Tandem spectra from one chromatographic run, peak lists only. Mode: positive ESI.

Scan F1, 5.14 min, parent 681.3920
133.0848 402
144.0749 465
166.0906 282
177.1129 425
188.1011 306
213.0822 311
221.1356 353
477.9944 387
622.0250 999
623.0292 418

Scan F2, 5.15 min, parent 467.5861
139.0472 837
144.0754 726
174.0728 949
177.1084 837
189.0420 580
207.0538 837
218.0987 630
233.0672 999
251.0730 815
299.1318 603

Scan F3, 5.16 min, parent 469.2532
131.0595 326
133.0827 350
144.0759 366
145.0166 271
177.1108 311
233.0706 259
327.0687 231
459.3067 286
467.2444 813
469.2501 999

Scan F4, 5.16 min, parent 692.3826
102.0712 107
129.1015 108
133.0826 220
177.1145 126
254.1379 107
539.9994 191
602.0165 277
622.0362 119
649.9915 102
692.3867 999

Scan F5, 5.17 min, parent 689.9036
129.1028 487
133.0833 684
144.0771 528
177.1104 479
540.0062 999
569.8869 381
602.0160 852
622.0189 459
668.9963 377
685.3728 373

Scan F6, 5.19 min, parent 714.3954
110.0762 70
120.0784 64
144.0755 128
159.0876 61
166.0844 66
177.1133 122
226.1521 67
622.0187 68
712.3948 83
714.3983 999

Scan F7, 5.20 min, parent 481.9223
133.0855 629
177.1142 350
189.0428 346
221.1342 402
233.0670 621
259.0770 394
277.0919 410
306.1568 450
365.1498 402
481.9217 999

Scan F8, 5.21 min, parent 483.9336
102.0675 519
124.0813 999
133.0850 643
144.0749 500
166.0870 503
177.1129 902
188.0989 472
233.0736 635
375.2009 608
482.2554 608

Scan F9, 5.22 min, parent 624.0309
393.9701 32
413.9783 15
415.9731 17
455.9855 22
475.9911 24
477.9885 45
540.0049 127
558.0164 37
622.0287 999
624.0323 25

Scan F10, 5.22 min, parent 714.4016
102.0664 162
133.0831 139
144.0782 167
177.1134 158
284.1212 109
427.8659 112
449.9245 114
622.0328 184
711.3927 141
714.3980 999

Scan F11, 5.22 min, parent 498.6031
133.0852 255
144.0778 194
177.1104 287
189.0397 155
196.0845 143
233.0687 239
293.1385 136
496.5983 522
496.9318 627
498.6026 999

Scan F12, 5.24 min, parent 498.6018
152.0605 268
160.0419 268
166.0870 285
177.1111 345
188.1031 386
233.0676 244
482.2738 272
496.6011 987
496.9303 807
498.6055 999

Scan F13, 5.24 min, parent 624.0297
393.9692 28
413.9764 21
415.9716 21
455.9868 23
475.9916 31
477.9895 42
540.0059 118
558.0150 44
622.0286 999
624.0291 27

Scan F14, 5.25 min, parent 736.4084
129.1000 95
166.0875 120
188.0977 121
213.0916 75
323.9055 87
492.8689 80
581.3561 103
622.0314 79
701.3035 87
736.4121 999

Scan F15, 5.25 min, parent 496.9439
102.0664 580
133.0853 549
144.0756 999
146.0942 315
166.0874 369
173.0573 263
177.1105 871
188.0994 267
196.0857 561
349.1814 286

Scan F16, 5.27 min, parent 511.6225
131.0555 563
133.0844 999
144.0756 763
182.0528 521
188.1022 521
221.1380 391
232.1321 483
233.0664 557
262.1244 483
497.9410 426

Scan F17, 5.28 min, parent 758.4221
120.0804 147
129.1012 174
144.0779 172
177.1172 128
200.1445 145
226.1207 129
256.1575 120
430.2201 123
755.4323 197
758.4280 999

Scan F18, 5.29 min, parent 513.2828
102.0668 227
133.0861 408
144.0739 175
174.0667 167
177.1134 371
188.1024 181
435.2218 139
511.2683 517
511.6117 393
513.2771 999

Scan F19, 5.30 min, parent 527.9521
133.0850 180
144.0780 155
166.0874 256
177.1131 304
188.1047 121
233.0663 123
277.0992 120
525.9445 373
526.2823 425
527.9547 999

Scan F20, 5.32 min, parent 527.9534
110.0699 134
133.0868 245
134.0904 157
144.0760 395
166.0871 350
177.1130 233
210.1149 140
525.9491 335
526.2825 362
527.9543 999

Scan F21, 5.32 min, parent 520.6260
102.0666 240
124.0806 166
133.0852 999
144.0743 224
152.0595 186
155.0983 239
166.0878 164
177.1124 237
188.0997 164
471.2534 154

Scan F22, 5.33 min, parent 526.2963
102.0666 602
124.0777 619
133.0850 740
139.0334 586
144.0756 899
166.0867 475
177.1117 999
188.1007 397
210.1107 373
303.1092 443

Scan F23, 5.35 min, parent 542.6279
133.0855 240
138.0305 114
139.0306 127
144.0747 141
177.1102 204
188.1009 152
210.1095 105
540.6229 261
540.9569 487
542.6291 999

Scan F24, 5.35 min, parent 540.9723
102.0676 551
124.0756 306
133.0848 999
144.0757 927
166.0879 402
177.1076 474
188.0995 400
227.0987 325
233.0683 613
240.1156 301

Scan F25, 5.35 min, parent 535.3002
133.0862 788
144.0760 999
166.0899 417
174.0703 339
177.1098 881
188.0989 410
189.0403 391
193.0621 316
196.0852 305
221.1373 399

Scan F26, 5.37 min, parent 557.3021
123.0383 69
133.0862 134
144.0769 214
166.0876 120
177.1091 81
188.0986 76
306.1566 82
555.2972 354
555.6329 350
557.3039 999

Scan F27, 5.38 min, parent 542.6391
102.0667 426
124.0784 495
133.0840 999
144.0771 376
166.0907 365
177.1127 599
199.0961 303
393.2066 272
540.6183 433
540.9602 518

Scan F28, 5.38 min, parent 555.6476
120.0793 323
122.0638 334
133.0854 777
144.0755 832
166.0886 652
174.0730 347
177.1105 999
188.0941 308
227.0953 310
233.0717 561

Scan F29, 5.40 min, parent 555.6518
102.0673 363
124.0827 304
133.0851 999
144.0752 495
166.0860 445
175.0965 257
177.1112 790
188.1060 242
437.2331 251
540.6241 242

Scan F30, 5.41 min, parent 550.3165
102.0660 616
124.0785 527
133.0851 999
144.0765 240
146.0955 207
155.0989 304
175.0975 205
177.1122 554
221.1357 472
463.2561 207

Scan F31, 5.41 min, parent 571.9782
133.0862 175
144.0764 155
166.0889 171
177.1121 135
188.1018 232
233.0715 89
254.1438 81
569.9738 534
570.3087 445
571.9790 999

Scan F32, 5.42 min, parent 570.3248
133.0850 999
144.0756 742
166.0876 651
174.0746 571
177.1132 675
183.0522 392
219.0930 410
221.1363 607
240.1095 410
551.2896 401

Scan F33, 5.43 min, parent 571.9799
124.0796 74
133.0847 134
144.0758 144
166.0885 190
177.1110 116
221.1414 111
277.0991 73
569.9731 240
570.3068 403
571.9797 999

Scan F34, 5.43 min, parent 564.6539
102.0671 192
124.0753 211
131.0626 200
133.0854 999
134.0913 174
144.0773 492
155.0996 209
177.1111 611
199.1190 174
221.1412 356

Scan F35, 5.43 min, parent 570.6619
133.0853 999
144.0748 434
146.0934 208
166.0889 262
177.1115 634
188.1062 222
232.1243 154
235.7942 160
373.1760 168
437.2227 205

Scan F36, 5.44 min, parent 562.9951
102.0671 452
124.0804 476
133.0845 999
144.0745 585
155.0955 303
166.0873 356
168.1041 174
177.1113 620
196.0865 164
560.2785 177

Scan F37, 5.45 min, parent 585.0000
129.1008 346
133.0853 982
144.0761 890
166.0932 538
177.1128 999
199.0881 355
232.1281 450
265.1660 428
558.0093 504
570.3023 360

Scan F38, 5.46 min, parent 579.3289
102.0677 289
124.0788 324
133.0856 664
144.0765 660
146.0920 208
166.0882 519
177.1128 999
188.1053 302
210.1177 375
557.3000 225

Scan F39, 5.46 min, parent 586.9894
124.0800 143
133.0862 222
144.0773 86
166.0907 130
177.1105 213
558.0198 141
584.6505 146
584.9897 154
585.3163 147
586.9904 999

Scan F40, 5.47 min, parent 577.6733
102.0665 315
124.0805 308
133.0850 999
144.0755 357
166.0894 278
177.1099 630
185.1660 200
210.1160 223
221.1368 247
393.2118 205

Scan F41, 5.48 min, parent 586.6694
124.0808 325
133.0857 999
144.0768 506
146.0925 298
166.0896 518
177.1107 428
221.1373 234
233.0681 257
584.6475 429
584.9902 248

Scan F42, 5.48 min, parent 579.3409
102.0667 651
124.0793 300
133.0851 999
144.0752 415
146.0936 245
155.0971 204
166.0888 412
177.1123 568
188.1006 288
218.0935 199

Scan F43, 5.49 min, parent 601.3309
133.0849 301
144.0769 176
146.0923 121
177.1132 243
188.1052 183
221.1362 110
349.1846 161
599.3254 364
599.6561 283
601.3326 999

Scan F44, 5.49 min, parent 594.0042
102.0675 893
124.0797 685
129.1007 387
133.0867 999
144.0759 779
155.0983 696
166.0879 281
177.1125 869
331.1666 266
591.3281 311

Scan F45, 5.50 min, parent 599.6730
102.0654 217
133.0851 999
138.0299 166
144.0782 457
146.0920 283
166.0879 379
177.1133 822
178.1130 176
188.1018 244
221.1379 220

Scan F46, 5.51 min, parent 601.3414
129.1012 189
133.0853 999
144.0764 452
155.0967 159
166.0883 251
177.1122 772
221.1360 235
437.2272 169
599.3218 237
599.6588 369

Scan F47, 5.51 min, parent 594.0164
102.0665 298
124.0773 380
131.0640 149
133.0852 999
134.0919 190
144.0745 318
155.0955 287
166.0895 397
177.1123 484
232.1339 144

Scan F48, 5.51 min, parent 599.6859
102.0680 374
133.0875 999
144.0757 758
155.0980 336
166.0914 546
177.1127 894
188.1017 340
221.1391 489
393.1951 390
525.2961 441

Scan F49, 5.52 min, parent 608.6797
102.0661 368
124.0822 703
133.0849 999
144.0753 523
155.0983 260
166.0876 482
177.1120 885
188.1036 426
210.1139 606
221.1379 356

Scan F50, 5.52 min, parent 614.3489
102.0654 228
124.0801 367
133.0861 982
144.0775 433
166.0881 450
177.1129 999
188.1019 205
210.1171 220
393.2109 223
614.3465 500

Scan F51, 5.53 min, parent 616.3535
124.0779 326
133.0861 999
144.0748 437
146.0936 806
155.0996 330
166.0878 485
177.1129 882
614.0060 320
614.3359 631
614.6680 425

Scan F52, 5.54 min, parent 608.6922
102.0659 324
133.0860 999
144.0775 194
146.0925 155
155.0999 243
177.1119 606
188.1008 142
190.0405 124
221.1376 204
586.6525 149

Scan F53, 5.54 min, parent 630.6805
133.0853 155
144.0755 155
166.0862 152
177.1101 98
188.1011 159
210.1150 86
221.1388 101
628.6740 266
629.0137 323
630.6791 999

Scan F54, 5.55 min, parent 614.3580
117.0952 318
124.0797 501
133.0846 895
134.0904 328
144.0770 512
146.0946 402
155.1014 350
166.0872 609
177.1120 999
232.1287 338

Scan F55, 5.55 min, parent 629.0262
124.0787 366
131.0546 205
133.0863 754
138.0308 212
144.0771 999
166.0911 363
177.1123 769
188.1030 318
349.1787 229
482.2680 220

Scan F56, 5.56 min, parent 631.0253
133.0861 611
144.0767 252
175.0938 183
177.1122 549
221.1406 184
232.1236 214
628.6733 394
629.0037 309
629.3482 191
631.0176 999

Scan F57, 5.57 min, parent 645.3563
133.0843 199
144.0748 152
166.0921 126
177.1144 113
199.0947 84
210.1149 89
629.0042 92
643.3535 216
643.6857 242
645.3597 999

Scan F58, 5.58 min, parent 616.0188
102.0652 422
110.0741 404
129.1021 526
133.0857 999
144.0775 544
166.0876 519
177.1118 876
221.1371 718
614.0039 685
614.3416 700

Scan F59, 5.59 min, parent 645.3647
102.0657 716
133.0847 969
144.0762 953
166.0880 495
177.1100 999
188.1028 438
419.2293 308
481.2621 471
643.3489 863
643.6832 469

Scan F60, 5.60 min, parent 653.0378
102.0665 402
129.1021 900
133.0842 976
136.0777 310
144.0754 382
166.0869 341
177.1109 999
210.1138 303
260.1077 646
630.3098 297

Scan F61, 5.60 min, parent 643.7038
102.0656 655
133.0858 953
144.0775 999
166.0883 498
177.1092 897
188.1024 399
210.1104 572
221.1392 655
235.7871 439
602.0122 538

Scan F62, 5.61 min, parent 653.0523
102.0662 446
120.0827 333
124.0821 335
129.1019 638
133.0857 999
144.0757 363
155.0969 398
177.1130 723
188.1021 370
373.1871 324

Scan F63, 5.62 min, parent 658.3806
102.0664 305
129.1020 325
133.0850 999
144.0760 719
155.0951 306
166.0889 513
168.1100 326
177.1117 825
188.1018 522
221.1400 385

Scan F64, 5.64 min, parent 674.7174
124.0790 400
133.0847 975
140.0323 254
144.0757 999
146.0930 250
161.0490 250
166.0891 661
177.1113 444
221.1367 429
673.0334 866

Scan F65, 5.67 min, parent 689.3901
133.0857 265
144.0777 414
146.0932 202
155.0965 149
166.0877 239
177.1106 220
540.0052 207
602.0193 152
687.7144 290
689.3860 999

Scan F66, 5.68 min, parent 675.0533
110.0687 540
133.0843 999
144.0761 483
168.1045 379
177.1095 870
188.1087 429
602.0202 408
672.6854 444
673.0456 716
673.3652 487

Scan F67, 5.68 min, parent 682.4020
102.0673 705
124.0802 548
131.0691 320
133.0865 629
144.0760 381
155.0976 345
166.0894 422
177.1116 451
622.0251 999
623.0404 294

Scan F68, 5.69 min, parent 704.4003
104.0522 257
110.0715 426
129.1025 732
133.0857 433
136.0742 311
166.0872 279
177.1124 346
215.1399 343
702.0511 446
704.3954 999

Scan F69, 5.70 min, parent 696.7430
102.0666 225
124.0777 333
133.0848 999
136.0766 253
146.0947 308
152.0570 239
155.1000 280
177.1121 534
187.1408 256
188.1032 327

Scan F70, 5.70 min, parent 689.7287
133.0847 965
166.0901 670
177.1120 896
178.1092 597
210.1143 513
602.0265 777
657.9896 482
687.3791 999
687.7093 482
688.0431 498

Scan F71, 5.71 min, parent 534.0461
102.0683 692
124.0797 454
133.0858 999
144.0756 734
146.0939 297
152.0577 392
177.1111 512
221.1386 486
525.2825 286
534.0450 476

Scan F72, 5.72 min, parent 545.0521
131.0596 290
133.0860 780
144.0755 865
146.0903 363
166.0893 463
177.1107 999
233.0693 387
284.1424 371
543.2935 402
543.5486 508

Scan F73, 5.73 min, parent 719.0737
124.0800 301
129.1024 374
133.0870 273
136.0777 290
144.0793 311
166.0916 348
168.1109 244
177.1119 433
188.1015 288
719.0673 999

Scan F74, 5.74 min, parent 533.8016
102.0668 582
124.0799 472
133.0857 999
146.0936 355
152.0610 213
177.1131 800
199.0941 248
221.1411 484
232.1215 332
532.3007 270

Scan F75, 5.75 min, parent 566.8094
131.0557 396
133.0863 936
138.0325 404
144.0760 774
166.0902 854
188.1008 560
196.0824 532
277.1000 398
565.3051 750
566.8093 999

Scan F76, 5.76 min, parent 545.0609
102.0674 566
124.0798 211
133.0861 999
144.0765 200
146.0931 240
152.0580 223
177.1099 422
188.1007 159
221.1385 164
543.2951 171

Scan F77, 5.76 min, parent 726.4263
102.0660 558
120.0794 285
124.0814 410
129.1010 328
133.0847 999
134.0889 343
144.0795 347
146.0921 441
168.1085 300
221.1393 352

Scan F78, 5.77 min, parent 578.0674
111.0440 263
133.0851 420
144.0762 452
166.0886 427
177.1109 427
182.0567 249
188.1015 351
233.0721 333
576.3072 291
578.0628 999

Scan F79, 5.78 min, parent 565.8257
102.0678 496
124.0791 262
133.0858 999
144.0770 348
146.0936 235
166.0892 339
177.1111 715
188.1034 308
233.0704 311
437.2353 219

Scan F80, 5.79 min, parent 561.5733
102.0665 512
124.0809 336
131.0567 318
133.0856 999
144.0757 795
166.0880 634
174.0757 293
177.1138 793
221.1353 318
393.2069 411

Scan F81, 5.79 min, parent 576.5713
133.0841 999
137.0605 257
144.0766 861
166.0874 607
168.1071 319
177.1106 887
188.1017 330
210.1153 257
221.1367 560
576.5635 450

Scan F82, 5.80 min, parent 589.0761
131.0571 342
133.0866 799
144.0759 477
166.0891 391
177.1122 426
188.1024 369
232.1279 348
587.3148 319
587.5713 500
589.0747 999

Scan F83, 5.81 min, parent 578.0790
102.0670 286
124.0794 373
133.0853 999
144.0762 448
146.0917 332
166.0885 243
177.1119 482
188.1019 305
576.3110 164
576.5665 215

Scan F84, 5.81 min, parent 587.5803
102.0678 235
124.0808 437
133.0854 995
144.0763 599
166.0879 334
177.1112 999
188.0999 346
464.2177 279
558.0084 301
587.5729 333

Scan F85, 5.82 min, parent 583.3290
102.0666 630
124.0799 514
133.0853 999
144.0770 547
155.0983 238
166.0900 238
177.1111 534
188.1054 266
196.0848 194
567.0648 194

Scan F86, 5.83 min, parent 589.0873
102.0660 438
124.0793 253
133.0862 999
144.0757 806
146.0934 317
166.0890 255
177.1113 501
188.1029 195
196.0834 185
464.2136 313

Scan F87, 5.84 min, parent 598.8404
102.0663 345
124.0784 491
133.0862 830
144.0771 814
146.0937 474
166.0892 928
168.1004 307
177.1111 999
188.1011 875
221.1386 530

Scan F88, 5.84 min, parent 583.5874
102.0670 501
131.0606 401
133.0855 999
144.0757 476
155.1007 276
166.0891 413
177.1112 759
221.1375 314
232.1287 362
558.0120 297

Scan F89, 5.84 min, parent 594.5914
102.0662 428
124.0793 366
133.0858 999
144.0761 719
166.0903 338
174.0716 209
175.0877 213
177.1135 607
188.0995 216
221.1339 272

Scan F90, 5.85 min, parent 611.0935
133.0853 999
144.0759 499
146.0927 285
166.0896 339
177.1109 647
188.1010 251
221.1342 280
609.3300 338
609.5861 265
611.0869 877

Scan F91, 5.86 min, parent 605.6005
102.0670 352
124.0798 570
133.0856 999
144.0761 640
146.0931 322
166.0898 429
177.1124 711
188.1016 285
221.1367 312
262.1252 232

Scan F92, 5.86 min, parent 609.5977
102.0659 604
124.0793 264
133.0849 999
144.0765 330
146.0925 504
166.0891 567
168.1041 199
177.1111 763
188.1037 157
569.3179 205

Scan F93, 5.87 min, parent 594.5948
102.0692 479
124.0804 258
133.0844 999
144.0760 483
146.0882 189
152.0572 194
166.0876 184
177.1116 577
189.0428 228
221.1391 209

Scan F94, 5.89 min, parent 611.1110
102.0671 380
117.0908 100
124.0787 217
133.0856 999
144.0759 111
146.0935 208
155.0952 125
166.0898 163
177.1128 355
221.1386 150

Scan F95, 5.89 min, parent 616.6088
102.0672 406
124.0796 257
131.0542 171
133.0851 999
144.0758 358
146.0912 144
166.0877 214
177.1112 474
178.1152 144
221.1387 283

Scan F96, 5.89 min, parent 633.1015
124.0794 438
131.0601 315
133.0857 968
144.0759 520
146.0932 307
166.0890 581
177.1114 875
188.1042 334
210.1169 326
633.0995 999

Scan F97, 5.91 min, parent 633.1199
102.0665 480
124.0801 339
133.0855 999
144.0773 370
146.0941 349
155.1000 281
166.0888 195
177.1117 544
188.1033 183
631.3406 119

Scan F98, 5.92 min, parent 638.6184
102.0661 350
124.0797 324
131.0566 149
133.0858 999
144.0766 519
146.0923 311
166.0885 418
177.1112 760
188.1010 439
602.0187 153

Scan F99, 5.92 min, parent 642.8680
102.0677 274
124.0778 349
133.0857 999
144.0760 363
146.0932 210
166.0898 322
168.1071 208
177.1108 830
188.1006 186
221.1366 203

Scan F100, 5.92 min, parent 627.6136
102.0677 350
124.0818 425
133.0857 999
144.0760 311
146.0931 385
166.0925 246
177.1113 710
188.1013 175
393.2076 215
624.0217 187

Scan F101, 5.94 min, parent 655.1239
102.0669 301
124.0798 285
133.0853 999
144.0756 282
146.0930 266
155.0999 184
166.0895 181
168.1071 156
177.1120 600
655.1144 404

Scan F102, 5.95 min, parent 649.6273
102.0667 249
124.0788 414
133.0860 999
144.0760 882
146.0916 350
155.0980 179
166.0884 391
177.1122 580
188.1009 244
221.1370 170

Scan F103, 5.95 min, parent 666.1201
102.0664 376
124.0803 232
133.0854 774
144.0751 363
146.0935 223
166.0882 312
177.1113 589
188.1016 374
210.1144 223
666.1209 999

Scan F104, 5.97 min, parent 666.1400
102.0669 421
124.0798 342
133.0851 999
144.0753 193
146.0923 280
155.0981 206
168.1059 156
177.1111 587
188.1016 175
221.1378 208

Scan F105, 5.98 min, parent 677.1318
102.0665 323
124.0806 305
133.0857 999
144.0759 337
146.0930 195
155.0982 253
166.0891 210
177.1117 501
188.1017 137
677.1266 668

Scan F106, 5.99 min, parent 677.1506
102.0667 284
124.0800 372
133.0857 999
144.0763 232
146.0923 344
155.0978 178
166.0888 292
177.1113 591
188.1014 135
675.6255 151

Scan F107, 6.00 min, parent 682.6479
102.0666 529
124.0804 619
133.0855 943
144.0762 757
146.0946 235
166.0897 510
177.1124 999
188.1022 320
221.1381 262
265.1637 191

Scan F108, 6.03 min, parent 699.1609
102.0669 360
124.0803 357
133.0851 999
144.0754 339
146.0932 297
155.0976 164
166.0891 197
177.1118 679
188.1013 182
221.1384 260

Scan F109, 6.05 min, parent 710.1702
102.0671 424
124.0801 447
133.0857 999
144.0763 238
146.0930 333
155.0983 230
166.0882 256
177.1124 628
221.1375 194
708.6403 157

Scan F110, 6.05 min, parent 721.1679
102.0680 369
124.0804 389
133.0857 999
144.0762 301
146.0928 324
155.0974 238
166.0895 264
177.1117 727
221.1360 195
719.6506 144

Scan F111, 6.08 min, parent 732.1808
102.0670 424
124.0800 381
133.0856 999
144.0760 334
146.0925 291
155.0987 207
166.0892 285
177.1115 623
188.1037 156
221.1368 157

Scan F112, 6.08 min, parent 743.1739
102.0671 359
124.0802 332
133.0857 999
144.0763 258
146.0931 265
166.0887 264
177.1118 786
188.1016 221
221.1380 288
743.1685 690

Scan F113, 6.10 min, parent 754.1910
102.0672 268
124.0802 290
133.0856 999
144.0766 229
146.0923 290
155.0979 214
166.0890 226
177.1117 700
221.1372 192
752.6651 162

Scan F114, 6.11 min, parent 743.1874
102.0667 331
124.0794 264
133.0861 999
144.0758 235
146.0929 213
155.0995 201
166.0890 159
177.1112 525
221.1369 128
741.6656 139

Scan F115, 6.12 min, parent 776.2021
102.0671 331
124.0791 430
133.0854 999
144.0753 271
146.0932 247
155.0980 206
166.0885 185
177.1119 590
221.1378 216
774.6866 186

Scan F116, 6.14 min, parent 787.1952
102.0667 300
124.0802 364
133.0854 965
144.0760 243
146.0926 282
155.0982 249
166.0894 352
177.1116 838
188.1012 329
787.1915 999

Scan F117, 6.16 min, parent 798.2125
102.0666 314
124.0805 326
133.0855 999
144.0768 279
146.0929 286
155.0974 215
166.0887 268
177.1119 705
188.1010 205
221.1360 226

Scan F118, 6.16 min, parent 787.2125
102.0668 324
124.0801 319
133.0855 999
144.0762 250
146.0928 342
155.0982 279
166.0895 214
177.1116 612
188.1027 161
221.1371 230

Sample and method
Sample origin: Homo sapiens
Instrument: maXis
Preparation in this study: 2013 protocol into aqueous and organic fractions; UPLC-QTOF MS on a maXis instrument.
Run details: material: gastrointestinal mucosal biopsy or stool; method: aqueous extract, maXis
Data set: Human dataset
Repository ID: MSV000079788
